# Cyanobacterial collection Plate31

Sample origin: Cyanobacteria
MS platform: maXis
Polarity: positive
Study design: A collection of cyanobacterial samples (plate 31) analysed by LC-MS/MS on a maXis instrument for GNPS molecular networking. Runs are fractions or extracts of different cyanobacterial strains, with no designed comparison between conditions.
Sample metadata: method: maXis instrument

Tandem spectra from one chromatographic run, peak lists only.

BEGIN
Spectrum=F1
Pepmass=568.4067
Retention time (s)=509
m/z           Intensity (%)
121.0670      6.4
125.0564      5.1
158.9655      5.0
166.0793      4.7
182.0801      4.7
188.0740      5.4
214.2320      4.8
226.9563      5.0
228.2276      10.4
229.1168      4.8
231.1456      5.6
233.0224      5.0
233.1531      4.9
235.1661      5.6
247.1350      4.9
249.1546      5.5
284.2952      100.0
285.2964      25.6
286.2991      5.0
287.1971      7.0
292.2127      5.7
296.2611      8.6
298.2685      6.7
312.1771      5.3
330.7409      4.7
333.2648      5.4
337.2239      4.6
348.2899      8.6
367.2495      5.3
371.2756      4.7
372.1792      4.6
396.6891      5.4
409.4226      5.5
545.2895      6.0
553.4153      5.4
566.4648      5.7
END

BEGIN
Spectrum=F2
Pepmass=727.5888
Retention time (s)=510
m/z           Intensity (%)
133.9839      8.9
175.0961      8.2
182.0746      8.6
189.1238      8.1
219.0510      10.0
273.1933      9.3
281.9935      9.3
297.2607      11.3
301.1370      11.0
305.1496      8.2
309.7069      8.4
314.0370      9.1
318.2410      12.5
327.1859      8.6
333.2726      9.8
336.2516      54.8
337.2561      16.1
346.2713      100.0
347.2784      50.3
348.2888      64.9
349.7074      10.5
380.0841      8.6
388.2837      8.9
402.3050      10.0
403.3175      13.7
404.2948      53.4
405.2869      21.8
406.3042      11.5
414.2820      8.9
417.3282      8.4
431.3462      8.6
528.3174      11.7
580.7891      8.2
707.5734      10.1
725.3675      12.7
725.4437      11.3
END

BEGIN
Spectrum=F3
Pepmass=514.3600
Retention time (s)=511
m/z           Intensity (%)
51.0381       17.6
96.0843       20.3
109.1063      16.3
142.0188      16.3
151.1060      15.9
165.0860      14.3
169.0941      19.3
172.1147      14.6
199.1756      17.3
205.1234      14.3
241.1712      15.3
244.0945      14.9
247.0949      14.3
270.1003      15.9
278.2534      40.5
282.2143      23.9
286.0992      15.9
296.2601      100.0
296.7088      17.3
298.2693      16.6
318.2391      54.2
320.2110      17.6
329.7001      14.0
336.2602      14.9
345.2204      16.6
360.7201      17.3
361.2230      15.6
366.2789      14.0
375.2359      22.6
441.3170      15.9
491.3801      15.6
498.0910      21.3
511.4152      15.3
512.2861      19.6
512.3630      14.6
512.3928      16.9
END

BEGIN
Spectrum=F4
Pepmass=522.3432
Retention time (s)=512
m/z           Intensity (%)
57.9350       12.0
65.9249       12.7
98.0706       11.6
109.1035      55.4
127.1188      16.5
128.1094      13.7
133.0825      13.2
133.1100      13.4
135.1175      14.9
161.1375      12.7
164.0138      13.0
182.0828      13.4
213.1182      15.8
217.0351      12.5
223.0814      13.4
237.1289      12.5
239.1614      36.6
240.1610      17.9
270.3122      13.9
279.7290      11.6
295.1052      13.4
318.2425      13.0
326.2314      100.0
326.3802      12.0
327.2360      39.2
328.2454      12.5
358.2275      12.5
448.3268      20.1
450.2659      18.4
460.0311      13.7
506.3689      14.6
519.3448      12.7
519.3787      15.3
520.3033      23.1
520.3492      17.7
520.5844      13.2
END

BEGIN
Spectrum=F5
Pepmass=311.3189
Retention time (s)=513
m/z           Intensity (%)
45.0443       29.9
80.8798       27.9
97.0598       33.3
105.0676      26.5
109.0978      26.5
113.0304      29.2
124.1168      61.9
125.0943      30.6
128.1105      36.7
140.1439      29.9
143.0902      27.2
147.0815      33.3
154.1199      39.5
156.1437      37.4
159.1186      40.8
177.1322      29.2
179.0205      25.8
183.1260      33.3
184.1265      25.2
219.1980      37.4
225.1821      30.6
237.1971      29.2
251.2318      30.6
255.1014      28.6
255.2604      30.6
264.1603      27.2
269.2501      25.8
291.2010      31.3
292.2619      100.0
295.2578      32.6
308.2618      54.4
309.1286      27.9
END

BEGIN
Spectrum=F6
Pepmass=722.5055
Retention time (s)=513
m/z           Intensity (%)
138.1157      3.1
167.1095      2.7
184.0779      2.7
185.0973      2.5
223.1256      3.0
243.0721      2.8
292.1357      2.5
318.2376      3.2
334.2758      2.7
336.2486      12.4
337.2631      5.1
339.2501      2.6
346.2707      14.3
353.2479      2.7
388.1971      2.6
394.3049      5.5
395.3142      5.6
396.2911      2.6
399.2099      100.0
400.2106      26.4
401.2069      13.1
403.2024      2.6
405.2995      6.7
406.3064      4.7
408.3604      2.8
409.2336      2.9
409.2748      2.6
412.1934      2.7
426.3465      2.6
432.3755      3.1
482.2999      2.6
557.2895      2.7
558.3095      3.9
704.4734      2.6
719.4018      3.3
722.5031      3.4
END

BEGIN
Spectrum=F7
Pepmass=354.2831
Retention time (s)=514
m/z           Intensity (%)
87.9008       32.0
107.0824      23.0
129.0651      28.1
158.9679      23.6
171.1183      37.7
189.0934      25.9
206.2046      21.9
209.1904      24.2
224.8828      21.9
226.0692      21.9
235.9357      24.2
260.9450      21.4
273.2027      19.7
285.3382      21.9
287.2003      24.2
291.2177      23.6
296.3008      22.5
297.2945      22.5
306.1302      23.6
308.2545      20.8
313.2997      22.5
319.2778      24.2
330.0787      29.2
331.3117      25.9
331.9254      20.8
334.2937      21.9
337.2440      27.5
351.2260      25.3
352.2271      100.0
352.3279      28.1
END

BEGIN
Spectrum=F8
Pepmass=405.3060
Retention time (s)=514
m/z           Intensity (%)
122.0534      47.6
122.0927      42.7
123.0811      46.6
146.1247      37.9
153.0962      41.7
157.1040      54.4
159.1149      45.6
163.0742      43.7
173.0188      54.4
175.1432      38.8
194.1514      38.8
199.0824      40.8
215.0308      37.9
218.7855      49.5
219.8731      37.9
225.1641      42.7
278.1328      53.4
292.2582      44.7
299.1504      38.8
302.1976      42.7
306.2706      39.8
307.2947      49.5
308.2301      40.8
336.2470      100.0
337.2514      98.1
341.2432      45.6
357.1559      45.6
358.2174      44.7
362.1721      39.8
363.2296      41.7
364.2088      47.6
389.7943      41.7
391.2219      65.1
402.1918      37.9
403.2949      44.7
403.3443      51.4
END

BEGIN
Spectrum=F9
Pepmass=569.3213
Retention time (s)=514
m/z           Intensity (%)
113.1191      9.0
121.0976      9.0
159.1135      8.6
161.1357      11.4
165.1240      9.4
169.0962      9.0
194.1168      12.7
205.0801      10.2
226.1051      9.2
228.2246      13.3
229.1358      12.9
236.1375      11.7
243.1439      9.0
246.1026      23.9
247.1102      33.9
247.1775      9.8
255.7978      9.8
284.2433      9.6
284.2917      100.0
285.3022      14.5
293.2420      8.8
295.0700      12.5
336.2574      8.8
337.2001      8.8
346.6875      9.6
348.2859      8.8
354.2816      9.0
361.2561      9.8
369.2014      9.4
383.2016      10.6
399.2419      8.8
408.2098      9.4
414.8323      11.7
504.3553      9.2
566.3900      12.7
567.3821      9.2
END

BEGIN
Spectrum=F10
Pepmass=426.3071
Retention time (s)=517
m/z           Intensity (%)
97.0624       7.2
107.0439      6.9
120.0515      6.8
137.1357      12.5
139.1145      6.8
142.8481      7.2
143.0456      8.3
146.0101      6.5
146.1159      6.9
165.0927      9.1
169.9731      7.1
177.1039      6.9
181.1285      6.6
199.1537      6.6
226.0705      6.9
228.1580      10.7
245.2003      8.2
257.2144      6.6
282.7938      7.9
294.3011      6.9
296.2658      8.2
314.1404      6.8
318.2404      100.0
319.2423      46.8
320.2486      8.2
333.2229      6.8
346.2746      10.7
347.2691      11.8
348.2828      23.1
348.3233      11.1
379.7713      8.6
388.2969      7.6
408.3864      7.1
418.0106      7.2
423.3558      8.7
424.0257      7.3
END

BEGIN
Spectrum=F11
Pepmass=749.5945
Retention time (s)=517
m/z           Intensity (%)
165.0942      2.0
271.1455      2.2
318.2436      11.9
319.2401      4.1
346.2720      8.0
347.2738      2.6
370.3189      2.7
371.3135      2.0
399.2119      3.7
401.2140      2.9
402.2960      2.1
404.2932      4.3
426.2989      100.0
426.7019      2.2
427.3029      27.3
428.3069      5.7
459.3540      2.6
466.3247      2.0
466.5419      3.0
484.7205      2.1
504.3034      2.0
557.3011      3.1
653.3126      2.2
709.3773      20.2
710.3870      5.9
711.3860      8.9
715.4163      2.9
731.4321      2.2
END

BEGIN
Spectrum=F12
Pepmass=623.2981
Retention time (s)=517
m/z           Intensity (%)
146.1159      60.0
187.0910      23.3
200.0282      19.3
217.1120      26.3
219.2079      22.6
237.1315      22.2
271.1783      18.5
277.1804      27.0
296.2617      85.6
298.2497      18.5
313.1500      21.9
315.1704      44.4
318.2340      57.0
325.2173      18.5
325.2962      20.7
336.2538      100.0
337.2525      72.9
340.3266      18.5
346.2782      37.0
437.2372      20.7
445.2765      18.5
463.8651      20.7
486.2108      35.2
530.4146      39.6
531.2446      32.2
532.4425      27.4
549.2639      63.0
550.2551      41.1
559.2353      29.3
559.3519      18.9
591.2593      28.5
592.2639      28.1
603.5095      42.2
604.5105      47.8
608.4272      19.3
620.4062      23.3
END
